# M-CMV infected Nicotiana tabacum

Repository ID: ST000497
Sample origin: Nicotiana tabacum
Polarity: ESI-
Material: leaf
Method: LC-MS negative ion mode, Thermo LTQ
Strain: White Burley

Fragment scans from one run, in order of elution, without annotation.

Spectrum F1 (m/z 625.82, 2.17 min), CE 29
417.30   0.05; 416.35   0.51; 415.33   1.00; 414.17   0.15; 413.51   0.08; 208.31   0.03

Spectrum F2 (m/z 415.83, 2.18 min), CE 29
208.02   0.78; 206.96   1.00; 206.04   0.20

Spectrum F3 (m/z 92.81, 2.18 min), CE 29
92.80   1.00; 73.89   0.01

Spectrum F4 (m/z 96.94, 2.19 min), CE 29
96.63   1.00; 52.71   0.02

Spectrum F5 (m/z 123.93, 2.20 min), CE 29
123.78   0.11; 104.86   0.04; 79.59   0.73; 61.72   1.00

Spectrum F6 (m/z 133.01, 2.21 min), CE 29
132.90   1.00; 114.96   0.02

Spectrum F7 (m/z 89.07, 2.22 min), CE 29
88.79   1.00; 87.83   0.16

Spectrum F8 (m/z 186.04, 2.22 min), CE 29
168.08   0.59; 166.97   1.00; 165.90   0.37; 148.07   0.51; 147.00   0.47; 140.94   0.33; 134.51   0.18; 125.04   0.55; 123.83   0.55; 121.91   0.21; 115.85   0.22; 92.77   0.17; 91.80   0.27; 90.79   0.18

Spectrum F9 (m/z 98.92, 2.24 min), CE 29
98.86   1.00; 54.63   0.04

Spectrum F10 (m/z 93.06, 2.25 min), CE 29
92.80   1.00; 61.90   0.01; 60.94   0.01

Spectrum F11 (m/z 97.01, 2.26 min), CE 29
96.68   1.00; 52.76   0.02

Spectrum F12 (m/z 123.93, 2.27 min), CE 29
123.87   0.17; 104.84   0.08; 103.86   0.04; 79.58   0.81; 61.68   1.00
